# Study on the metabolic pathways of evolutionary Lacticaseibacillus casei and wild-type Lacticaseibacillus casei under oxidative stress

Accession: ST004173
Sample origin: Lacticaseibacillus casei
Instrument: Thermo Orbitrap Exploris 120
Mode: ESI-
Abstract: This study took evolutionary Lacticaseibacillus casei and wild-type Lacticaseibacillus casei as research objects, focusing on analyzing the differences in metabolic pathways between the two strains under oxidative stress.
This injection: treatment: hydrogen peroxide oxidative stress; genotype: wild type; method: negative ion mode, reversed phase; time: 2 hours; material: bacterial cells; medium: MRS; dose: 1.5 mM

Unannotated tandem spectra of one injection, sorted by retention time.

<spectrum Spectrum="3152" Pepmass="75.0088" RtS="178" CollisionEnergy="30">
<mass>75.009 72.993 47.014</mass>
<y>100 2 1</y>
</spectrum>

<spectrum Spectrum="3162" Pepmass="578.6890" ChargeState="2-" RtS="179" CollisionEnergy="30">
<mass>128.035 225.052 450.197 816.336 1060.401 126.020 146.046 798.324 799.313 432.191</mass>
<y>100 65 50 29 22 21 18 16 14 14</y>
</spectrum>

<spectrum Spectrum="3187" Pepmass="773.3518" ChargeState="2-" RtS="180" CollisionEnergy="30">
<mass>663.275 663.774 764.848 764.345 585.763 201.136 550.244 586.267 563.235 410.204</mass>
<y>100 67 40 37 35 23 22 19 16 14</y>
</spectrum>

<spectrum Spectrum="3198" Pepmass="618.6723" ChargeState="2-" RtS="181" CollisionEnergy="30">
<mass>574.248 1042.399 1060.410 225.051 544.241 1158.382 298.142 1043.389 600.259 575.249</mass>
<y>100 69 58 56 44 40 38 34 34 28</y>
</spectrum>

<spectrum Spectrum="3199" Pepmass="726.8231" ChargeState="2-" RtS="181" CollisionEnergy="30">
<mass>711.817 712.321 560.758 539.246 561.253 589.264 611.776 702.808 1122.521 468.210</mass>
<y>100 65 40 37 25 21 18 17 16 15</y>
</spectrum>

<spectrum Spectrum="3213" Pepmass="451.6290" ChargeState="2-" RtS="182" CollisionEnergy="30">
<mass>96.970 128.036 116.072 227.103 789.261 226.942 725.262 742.286 681.239 806.286</mass>
<y>100 27 21 16 13 8 8 8 6 6</y>
</spectrum>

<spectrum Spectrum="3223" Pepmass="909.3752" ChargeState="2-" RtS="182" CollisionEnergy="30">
<mass>909.369 877.376 877.875 323.136 862.370 894.376 1255.537 900.371 901.862 900.871</mass>
<y>100 71 54 29 14 13 13 12 12 12</y>
</spectrum>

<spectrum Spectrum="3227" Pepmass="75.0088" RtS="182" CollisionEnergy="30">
<mass>75.009 72.993 47.014</mass>
<y>100 2 1</y>
</spectrum>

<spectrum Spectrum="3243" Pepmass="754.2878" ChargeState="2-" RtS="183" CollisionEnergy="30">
<mass>754.291 506.226 685.286 323.137 700.294 736.380 945.371 264.099 685.789 700.797</mass>
<y>100 92 78 77 70 62 43 41 40 37</y>
</spectrum>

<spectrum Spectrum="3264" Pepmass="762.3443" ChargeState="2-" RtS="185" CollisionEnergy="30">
<mass>747.336 747.836 596.274 610.284 596.776 647.295 738.330 732.297 624.785 738.828</mass>
<y>100 64 48 33 23 19 18 18 17 14</y>
</spectrum>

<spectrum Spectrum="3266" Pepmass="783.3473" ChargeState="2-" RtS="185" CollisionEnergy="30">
<mass>768.341 768.842 617.280 769.343 617.781 645.789 668.298 541.262 581.760 668.802</mass>
<y>100 90 54 38 37 19 18 17 13 13</y>
</spectrum>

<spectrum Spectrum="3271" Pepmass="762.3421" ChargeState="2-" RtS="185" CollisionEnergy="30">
<mass>747.336 747.836 596.274 610.285 596.775 647.296 624.785 738.829 539.247 738.331</mass>
<y>100 65 51 33 21 20 16 15 14 14</y>
</spectrum>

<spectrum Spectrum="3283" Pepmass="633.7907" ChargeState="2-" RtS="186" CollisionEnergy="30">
<mass>633.790 624.786 610.285 625.284 560.757 596.271 533.750 561.256 539.248 258.111</mass>
<y>100 78 74 73 55 32 30 30 29 23</y>
</spectrum>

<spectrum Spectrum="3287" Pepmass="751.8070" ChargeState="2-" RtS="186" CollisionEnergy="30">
<mass>729.793 730.295 751.807 323.136 597.251 896.376 503.200 1007.407 264.099 940.408</mass>
<y>100 65 44 30 24 21 17 17 15 12</y>
</spectrum>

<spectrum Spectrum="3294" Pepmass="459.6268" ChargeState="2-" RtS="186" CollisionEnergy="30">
<mass>415.202 96.970 128.035 281.115 442.190 805.251 338.135 110.025 312.156 227.106</mass>
<y>100 88 39 25 21 19 17 16 15 14</y>
</spectrum>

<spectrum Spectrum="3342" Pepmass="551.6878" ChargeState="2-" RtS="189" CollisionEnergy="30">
<mass>172.109 128.036 789.263 942.414 1006.401 227.104 771.250 725.269 1007.403 478.194</mass>
<y>100 54 33 31 31 28 28 21 19 17</y>
</spectrum>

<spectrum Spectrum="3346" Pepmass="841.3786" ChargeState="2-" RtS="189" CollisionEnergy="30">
<mass>984.407 650.327 841.376 985.409 397.184 492.209 651.329 252.136 1002.418 823.360</mass>
<y>100 53 43 38 19 13 13 11 11 11</y>
</spectrum>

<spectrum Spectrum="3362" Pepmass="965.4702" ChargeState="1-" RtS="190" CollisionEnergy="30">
<mass>965.469 668.337 667.342 355.162 483.221 837.411 385.184 596.306 426.200 498.271</mass>
<y>100 5 4 4 4 3 3 2 2 1</y>
</spectrum>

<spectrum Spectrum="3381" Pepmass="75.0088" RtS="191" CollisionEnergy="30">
<mass>75.009 72.993 47.014</mass>
<y>100 1 1</y>
</spectrum>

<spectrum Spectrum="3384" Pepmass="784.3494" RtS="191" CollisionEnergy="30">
<mass>96.970 346.055 180.991 437.087 508.205 408.012 517.053 195.006 766.338 393.179</mass>
<y>100 83 60 48 40 20 12 10 9 8</y>
</spectrum>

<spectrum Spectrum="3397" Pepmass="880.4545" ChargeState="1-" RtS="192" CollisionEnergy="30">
<mass>880.453 582.289 412.220 710.349 297.157 484.252 469.243 863.424 693.322 356.194</mass>
<y>100 16 4 2 2 2 2 1 1 1</y>
</spectrum>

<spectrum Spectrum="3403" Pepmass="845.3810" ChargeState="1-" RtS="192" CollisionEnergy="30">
<mass>845.380 410.204 677.325 264.099 93.933 580.273 185.093 323.136 548.247 242.114</mass>
<y>100 17 9 6 5 4 3 3 2 2</y>
</spectrum>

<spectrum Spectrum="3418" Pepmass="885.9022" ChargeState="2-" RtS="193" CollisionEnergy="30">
<mass>885.903 811.360 831.401 256.094 868.384 877.396 876.899 1497.689 772.370 1498.701</mass>
<y>100 90 89 85 65 50 49 45 40 38</y>
</spectrum>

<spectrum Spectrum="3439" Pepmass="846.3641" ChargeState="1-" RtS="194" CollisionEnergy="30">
<mass>421.172 828.353 846.373 300.131 406.173 213.124 186.088 341.183 802.374 439.183</mass>
<y>100 34 23 20 13 9 7 6 5 4</y>
</spectrum>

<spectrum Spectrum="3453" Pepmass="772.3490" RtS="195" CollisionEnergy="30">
<mass>593.258 563.247 754.337 575.248 594.261 438.236 724.328 130.062 213.125 167.046</mass>
<y>100 32 13 9 5 4 4 3 3 3</y>
</spectrum>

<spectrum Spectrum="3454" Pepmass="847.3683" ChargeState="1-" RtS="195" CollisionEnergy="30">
<mass>421.173 422.176 829.356 300.131 847.368 406.173 213.124 407.176 186.088 439.184</mass>
<y>100 73 45 29 26 13 13 12 10 9</y>
</spectrum>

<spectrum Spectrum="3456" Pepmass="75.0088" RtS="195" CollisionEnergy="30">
<mass>75.009 72.993 47.014</mass>
<y>100 2 1</y>
</spectrum>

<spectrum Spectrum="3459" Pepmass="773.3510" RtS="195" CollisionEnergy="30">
<mass>594.261 593.258 564.250 755.342 563.248 576.251 128.035 213.124 725.333 575.249</mass>
<y>100 43 31 18 16 8 6 6 5 5</y>
</spectrum>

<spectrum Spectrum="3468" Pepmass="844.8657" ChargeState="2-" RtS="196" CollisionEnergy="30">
<mass>721.299 242.078 844.863 968.432 812.855 185.057 272.089 421.174 826.368 483.714</mass>
<y>100 79 72 65 54 49 46 41 38 35</y>
</spectrum>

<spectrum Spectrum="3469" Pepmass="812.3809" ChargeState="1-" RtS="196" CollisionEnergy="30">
<mass>756.354 726.343 812.381 541.263 757.354 738.344 682.313 511.250 712.330 782.368</mass>
<y>100 64 28 19 9 9 9 9 6 6</y>
</spectrum>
